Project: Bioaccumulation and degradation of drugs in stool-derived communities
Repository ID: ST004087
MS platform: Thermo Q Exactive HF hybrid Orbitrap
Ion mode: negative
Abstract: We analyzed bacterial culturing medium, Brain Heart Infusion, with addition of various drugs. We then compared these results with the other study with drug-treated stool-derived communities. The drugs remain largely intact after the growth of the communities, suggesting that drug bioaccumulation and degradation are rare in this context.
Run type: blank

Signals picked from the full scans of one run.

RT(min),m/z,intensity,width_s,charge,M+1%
1.26,109.029,3.4e4,7,-,-
1.26,102.931,3.1e4,5,-,-
1.26,339.027,3.1e4,1,-,-
1.26,298.943,3.0e4,4,-,-
1.26,327.027,3.0e4,2,-,-
1.26,324.993,2.9e4,7,-,-
1.26,118.926,2.9e4,6,-,-
1.26,178.904,2.6e4,3,-,-
1.27,164.996,2.7e4,1,-,-
1.27,164.035,2.6e4,2,-,-
1.27,178.993,3.0e4,3,-,-
1.27,192.933,2.3e4,3,-,-
1.28,137.024,8.5e4,14,-,-
1.28,263.035,3.4e4,6,-,-
1.28,197.045,3.1e4,3,-,-
1.28,185.865,2.6e4,4,-,-
1.29,200.950,4.3e4,3,-,-
1.29,347.016,3.7e4,5,-,-
1.29,307.856,2.8e4,6,-,-
1.29,384.846,2.3e4,6,-,-
1.29,145.014,8.9e4,20,-,-
1.29,136.040,4.2e4,61,-,-
1.29,180.027,3.7e4,10,-,-
1.29,361.031,3.3e4,3,-,-
1.29,431.033,3.1e4,3,-,-
1.29,115.897,2.6e4,4,-,-
1.30,255.822,2.5e5,36,-,-
1.30,315.834,1.1e5,36,-,-
1.30,157.050,1.1e5,7,-,-
1.30,190.975,3.7e4,3,-,-
1.30,325.031,2.9e4,7,-,-
1.30,443.016,2.5e4,2,-,-
1.30,199.805,4.9e4,38,-,-
1.30,387.010,3.6e4,15,-,-
1.30,123.008,3.5e4,13,-,-
1.30,245.103,3.1e4,5,-,-
1.30,298.996,3.1e4,10,-,-
1.30,156.030,2.6e4,3,-,-
1.30,449.025,2.4e4,2,-,-
1.30,100.951,2.2e4,5,-,-
1.30,409.050,2.2e4,2,-,-
1.31,239.903,9.2e4,64,-,-
1.31,153.055,4.9e4,14,-,-
1.31,219.845,3.8e4,27,-,-
1.31,143.071,3.5e4,21,-,-
1.31,150.001,3.2e4,16,-,-
1.31,137.991,2.9e4,6,-,-
1.31,409.031,2.7e4,2,-,-
1.31,252.994,2.7e4,2,-,-
1.31,132.923,7.8e4,23,-,-
1.31,102.956,6.9e4,28,-,-
1.31,120.056,3.4e4,4,-,-
1.31,294.831,3.3e4,4,-,-
1.31,433.012,3.2e4,4,-,-
1.31,389.006,2.6e4,4,-,-
1.31,94.924,2.5e4,3,-,-
1.31,473.283,2.5e4,3,-,-
1.32,278.188,3.0e4,5,-,-
1.32,388.842,2.8e4,4,-,-
1.32,224.909,2.5e4,2,-,-
1.33,257.819,2.1e5,36,-,-
1.33,244.986,6.0e4,18,-,-
1.33,283.002,4.6e4,36,-,-
1.33,447.028,4.2e4,47,-,-
1.33,163.897,4.2e4,30,-,-
1.33,134.894,3.7e4,14,-,-
1.33,377.044,3.3e4,10,-,-
1.33,379.022,3.1e4,5,-,-
1.33,145.930,3.0e4,4,-,-
1.33,61.978,2.8e4,20,-,-
1.33,391.023,2.6e4,3,-,-
1.33,334.997,2.5e4,3,-,-
1.33,105.018,2.4e4,4,-,-
1.33,149.002,8.6e4,44,-,-
1.33,150.055,8.4e4,6,-,-
1.33,157.011,4.5e4,26,-,-
1.33,196.022,3.7e4,12,-,-
1.33,299.032,3.6e4,3,-,-
1.33,191.928,3.5e4,3,-,-
1.33,449.044,3.5e4,9,-,-
1.33,293.006,3.4e4,5,-,-
1.33,148.021,3.1e4,7,-,-
1.33,158.846,3.1e4,3,-,-
1.33,431.053,3.0e4,4,-,-
1.33,123.019,2.9e4,3,-,-
1.33,161.002,2.9e4,5,-,-
1.33,417.019,2.8e4,4,-,-
1.33,201.124,2.5e4,3,-,-
1.34,301.048,4.3e4,45,-,-
1.34,357.018,3.1e4,5,-,-
1.34,61.996,3.0e4,3,-,-
1.34,265.851,2.9e4,6,-,-
1.34,199.002,2.9e4,6,-,-
1.34,128.877,4.2e4,34,-,-
1.34,375.845,3.9e4,21,-,-
1.34,92.927,3.2e4,5,-,-
1.34,82.953,2.5e4,4,-,-
1.34,461.044,2.4e4,6,-,-
1.35,463.022,3.2e4,12,-,-
1.35,163.021,3.0e4,8,-,-
1.35,144.041,2.9e4,3,-,-
1.35,242.907,2.9e4,5,-,-
1.35,152.035,2.7e4,4,-,-
1.35,219.045,2.3e4,4,-,-
1.35,105.018,2.2e4,3,-,-
1.35,357.000,3.3e4,28,-,-
1.35,461.026,2.9e4,3,-,-
1.36,247.082,3.3e4,11,-,-
1.36,397.013,3.0e4,2,-,-
1.36,248.999,2.9e4,6,-,-
1.36,209.085,2.8e4,3,-,-
1.36,122.975,3.7e4,2,-,-
1.36,331.002,3.1e4,3,-,-
1.36,169.008,3.1e4,3,-,-
1.36,339.027,3.1e4,4,-,-
1.36,252.994,3.7e4,5,-,-
1.36,118.924,3.4e4,24,-,-
1.36,112.040,2.7e4,4,-,-
1.36,68.984,2.3e4,3,-,-
1.37,317.830,8.7e4,36,-,-
1.37,298.943,3.9e4,2,-,-
1.37,495.029,2.3e4,2,-,-
1.37,269.022,4.9e4,25,-,-
1.37,124.954,3.4e4,5,-,-
1.37,391.002,3.1e4,2,-,-
1.37,141.066,2.9e4,5,-,-
1.37,395.015,2.7e4,4,-,-
1.38,273.891,4.5e4,37,-,-
1.38,329.025,3.3e4,1,-,-
1.38,320.999,3.0e4,3,-,-
1.38,433.012,3.0e4,2,-,-
1.38,100.914,2.7e4,4,-,-
1.38,327.027,2.6e4,4,-,-
1.38,213.880,9.2e4,29,-,-
1.38,112.003,3.7e4,12,-,-
1.38,325.011,3.6e4,25,-,-
1.38,198.954,2.9e4,6,-,-
1.39,94.980,6.3e4,50,-,-
1.39,334.997,4.3e4,13,-,-
1.39,92.025,4.1e4,29,-,-
1.39,296.999,4.0e4,10,-,-
1.39,399.010,3.8e4,17,-,-
1.39,200.950,3.8e4,12,-,-
1.39,329.006,3.5e4,12,-,-
1.39,120.990,3.3e4,16,-,-
1.39,415.040,3.1e4,5,-,-
1.39,174.926,2.9e4,11,-,-
1.39,361.031,2.9e4,6,-,-
1.39,164.996,2.8e4,5,-,-
1.39,289.885,2.7e4,1,-,-
1.39,431.033,2.4e4,1,-,-
1.39,116.920,1.4e5,39,-,-
1.39,297.017,3.8e4,5,-,-
1.39,212.911,3.8e4,17,-,-
1.39,345.018,3.2e4,4,-,-
1.39,118.040,3.1e4,5,-,-
1.39,134.014,3.0e4,7,-,-
1.39,325.031,3.0e4,1,-,-
1.39,250.995,2.7e4,3,-,-
1.39,212.916,2.7e4,4,-,-
1.40,161.002,2.6e4,2,-,-
1.40,137.991,2.5e4,2,-,-
1.40,103.919,2.5e4,3,-,-
1.40,118.992,5.1e4,53,-,-
1.40,92.927,3.8e4,5,-,-
1.40,353.005,3.2e4,14,-,-
1.40,166.996,3.1e4,3,-,-
1.40,289.029,3.1e4,5,-,-
1.40,185.082,3.0e4,5,-,-
1.40,409.031,2.7e4,4,-,-
1.40,82.040,2.4e4,3,-,-
1.40,361.049,2.4e4,4,-,-
1.40,132.990,2.3e4,2,-,-
1.40,206.988,3.0e4,3,-,-
1.40,449.025,2.7e4,1,-,-
1.40,140.996,2.7e4,2,-,-
1.40,100.952,2.7e4,6,-,-
1.40,77.004,2.5e4,2,-,-
1.40,330.807,2.5e4,4,-,-
1.41,271.001,6.3e4,7,-,-
1.41,106.040,4.8e4,38,-,-
1.41,327.859,3.5e4,16,-,-
1.41,255.007,3.2e4,2,-,-
1.41,299.033,3.1e4,2,-,-
1.41,118.926,3.0e4,6,-,-
1.41,439.041,3.0e4,2,-,-
1.41,125.005,2.6e4,2,-,-
1.41,122.975,2.6e4,2,-,-
1.41,119.946,5.0e4,20,-,-
1.41,349.049,3.3e4,5,-,-
1.41,407.035,3.1e4,1,-,-
1.41,137.986,3.0e4,7,-,-
1.41,61.996,2.8e4,6,-,-
1.41,201.124,2.7e4,3,-,-
1.41,381.036,2.5e4,3,-,-
1.41,242.176,2.4e4,2,-,-
1.42,98.938,6.7e4,36,-,-
1.42,112.989,5.9e4,4,-,-
1.42,419.016,3.2e4,2,-,-
1.42,150.001,3.1e4,5,-,-
1.42,399.027,3.6e4,4,-,-
1.43,185.006,2.8e4,3,-,-
1.43,185.865,2.5e4,3,-,-
1.43,131.071,5.1e4,58,-,-
1.43,142.928,4.3e4,25,-,-
1.43,451.040,3.7e4,36,-,-
1.43,174.964,2.7e4,4,-,-
1.44,113.007,1.9e5,5,-,-
1.44,104.025,6.0e4,48,-,-
1.44,155.012,5.6e4,45,-,-
1.44,315.009,4.4e4,12,-,-
1.44,183.007,4.0e4,9,-,-
1.44,185.002,3.5e4,23,-,-
1.44,169.011,2.7e4,3,-,-
1.44,473.283,2.6e4,2,-,-
1.44,101.933,1.3e5,40,-,-
1.44,139.001,3.5e4,21,-,-
1.44,219.845,2.6e4,3,-,-
1.44,347.034,4.9e4,53,-,-
1.44,203.013,4.0e4,20,-,-
1.44,94.029,3.0e4,17,-,-
1.44,115.897,2.7e4,5,-,-
1.44,117.015,2.2e4,2,-,-
1.45,324.993,3.9e4,14,-,-
1.45,267.026,3.7e4,13,-,-
1.45,357.018,3.0e4,4,-,-
1.45,357.038,2.6e4,1,-,-
1.45,230.025,2.6e4,3,-,-
1.45,309.019,2.6e4,2,-,-
1.45,227.012,2.3e4,3,-,-
1.45,148.918,2.9e4,6,-,-
1.46,145.923,8.3e4,33,-,-
1.46,111.008,4.9e4,55,-,-
1.46,379.040,4.5e4,21,-,-
1.46,407.034,3.3e4,3,-,-
1.46,431.052,2.7e4,4,-,-
1.47,294.831,2.7e4,2,-,-
1.47,98.906,2.2e4,2,-,-
1.47,90.988,6.6e4,9,-,-
1.47,135.006,5.2e4,30,-,-
1.47,307.020,4.9e4,34,-,-
1.47,336.993,4.1e4,20,-,-
1.47,233.024,3.5e4,11,-,-
1.47,339.027,2.9e4,2,-,-
1.47,399.046,2.9e4,2,-,-
1.47,133.007,2.5e4,4,-,-
1.47,465.019,2.3e4,2,-,-
1.47,285.017,5.7e4,34,-,-
1.47,269.042,4.8e4,23,-,-
1.47,351.045,4.7e4,52,-,-
1.47,326.188,4.6e4,11,-,-
1.47,445.032,4.3e4,42,-,-
1.47,417.019,4.3e4,22,-,-
1.47,215.014,3.3e4,6,-,-
1.47,119.024,2.9e4,7,-,-
1.47,461.044,2.9e4,9,-,-
1.47,395.015,2.6e4,4,-,-
1.47,82.040,2.3e4,2,-,-
1.48,293.176,8.7e4,43,-,-
1.48,413.025,5.0e4,59,-,-
1.48,221.082,4.0e4,50,-,-
1.48,162.017,3.9e4,14,-,-
1.48,238.995,3.8e4,15,-,-
1.48,417.037,3.8e4,30,-,-
1.48,381.037,3.6e4,1,-,-
1.48,383.051,3.3e4,11,-,-
1.48,369.000,3.2e4,8,-,-
1.48,109.029,2.8e4,2,-,-
1.48,289.886,2.8e4,2,-,-
1.48,115.943,2.4e4,6,-,-
1.48,311.169,2.4e5,20,-,-
1.48,177.903,5.9e4,33,-,-
1.48,367.021,4.5e4,38,-,-
1.48,192.993,3.8e4,17,-,-
1.48,153.016,3.8e4,20,-,-
1.48,126.019,3.8e4,30,-,-
1.48,419.016,3.8e4,15,-,-
1.48,152.035,3.6e4,4,-,-
1.48,433.048,3.5e4,14,-,-
1.48,142.992,3.5e4,6,-,-
1.48,329.025,3.5e4,10,-,-
1.48,377.024,3.4e4,24,-,-
1.48,333.037,3.3e4,6,-,-
1.48,105.018,3.2e4,5,-,-
1.48,178.993,2.9e4,5,-,-
1.48,180.027,2.9e4,6,-,-
1.48,307.856,2.8e4,3,-,-
1.49,373.011,6.1e4,49,-,-
1.49,349.030,3.6e4,16,-,-
1.49,102.931,3.5e4,12,-,-
1.49,421.013,3.2e4,3,-,-
1.49,120.056,3.2e4,1,-,-
1.49,277.030,2.4e4,3,-,-
1.49,92.995,1.6e5,74,-,-
1.49,113.925,6.4e4,27,-,-
1.49,145.007,5.4e4,17,-,-
1.49,265.011,5.1e4,29,-,-
1.49,121.010,3.7e4,14,-,-
1.49,299.033,3.3e4,8,-,-
1.49,469.031,3.0e4,3,-,-
1.49,201.018,2.7e4,4,-,-
1.49,433.012,2.5e4,5,-,-
1.49,325.185,1.9e5,23,-,-
1.49,299.077,4.9e4,12,-,-
1.49,121.040,3.5e4,30,-,-
1.49,242.907,3.1e4,3,-,-
1.49,495.028,3.0e4,4,-,-
1.50,213.015,7.0e4,48,-,-
1.50,207.139,4.8e4,30,-,-
1.50,401.042,4.3e4,36,-,-
1.50,145.086,3.9e4,52,-,-
1.50,162.998,3.7e4,8,-,-
1.50,437.024,3.7e4,32,-,-
1.50,221.903,3.2e4,4,-,-
1.50,459.047,3.1e4,10,-,-
1.50,375.010,2.8e4,4,-,-
1.50,253.031,5.6e4,36,-,-
1.50,285.037,5.2e4,19,-,-
1.50,243.006,5.0e4,2,-,-
1.50,411.046,4.3e4,31,-,-
1.50,261.018,4.3e4,11,-,-
1.50,289.029,3.8e4,3,-,-
1.50,463.023,3.1e4,16,-,-
1.50,132.990,3.0e4,3,-,-
1.50,164.996,3.0e4,5,-,-
1.50,118.040,2.9e4,2,-,-
1.50,77.004,2.7e4,3,-,-
1.50,108.045,2.7e4,6,-,-
1.50,375.845,2.6e4,4,-,-
1.51,339.200,1.2e5,15,-,-
1.51,395.035,4.8e4,48,-,-
1.51,313.012,4.3e4,40,-,-
1.51,187.038,3.9e4,11,-,-
1.51,325.011,3.6e4,19,-,-
1.51,325.031,3.5e4,19,-,-
1.51,383.034,3.4e4,31,-,-
1.51,467.034,3.2e4,4,-,-
1.51,168.991,2.9e4,4,-,-
1.51,145.930,2.9e4,6,-,-
1.51,223.020,1.7e5,72,-,-
1.51,187.097,9.6e4,23,-,-
1.51,297.153,9.0e4,9,-,-
1.51,114.989,7.0e4,30,-,-
1.51,276.992,6.0e4,49,-,-
1.51,217.013,5.7e4,18,-,-
1.51,369.019,5.5e4,11,-,-
1.51,317.043,5.4e4,39,-,-
1.51,211.000,5.1e4,23,-,-
1.51,401.025,4.7e4,20,-,-
1.51,231.007,4.3e4,34,-,-
1.51,391.023,4.1e4,4,-,-
1.51,242.990,3.9e4,4,-,-
1.51,120.990,3.7e4,17,-,-
1.51,199.002,3.7e4,15,-,-
1.51,433.031,3.6e4,21,-,-
1.51,461.026,3.6e4,8,-,-
1.51,161.002,3.6e4,7,-,-
1.51,147.006,3.4e4,3,-,-
1.51,429.019,3.4e4,12,-,-
1.51,327.027,3.2e4,7,-,-
1.51,349.050,3.2e4,3,-,-
1.51,295.041,3.2e4,26,-,-
1.52,235.004,6.2e4,12,-,-
1.52,367.003,4.8e4,51,-,-
1.52,397.013,4.1e4,10,-,-
1.52,411.029,3.1e4,19,-,-
1.52,465.019,2.8e4,3,-,-
1.52,371.035,2.5e4,4,-,-
1.53,335.891,1.1e5,78,-,-
1.53,205.029,8.0e4,36,-,-
1.53,112.989,7.5e4,10,-,-
1.53,170.944,4.5e4,36,-,-
1.53,369.000,4.2e4,7,-,-
1.53,347.016,4.2e4,27,-,-
1.53,379.022,4.1e4,8,-,-
1.53,320.999,3.9e4,9,-,-
1.53,140.996,3.9e4,8,-,-
1.53,375.028,3.7e4,47,-,-
1.53,164.035,3.2e4,14,-,-
1.53,609.558,3.1e4,5,-,-
1.53,451.022,2.7e4,6,-,-
1.53,312.172,5.2e4,12,-,-
1.53,127.051,4.8e4,50,-,-
1.53,297.037,4.8e4,25,-,-
1.53,182.006,4.7e4,10,-,-
1.53,361.012,4.3e4,35,-,-
1.53,196.022,3.8e4,9,-,-
1.53,293.006,3.5e4,5,-,-
1.53,409.050,3.4e4,6,-,-
1.53,449.043,3.4e4,4,-,-
1.53,329.043,2.9e4,5,-,-
1.53,219.845,2.7e4,4,-,-
1.53,143.034,2.2e4,4,-,-
1.54,343.021,5.4e4,31,-,-
1.54,225.016,4.2e4,7,-,-
1.54,293.025,3.5e4,12,-,-
1.54,124.954,3.0e4,3,-,-
1.54,425.026,2.7e4,4,-,-
1.54,278.188,6.4e4,6,-,-
1.54,292.204,6.3e4,9,-,-
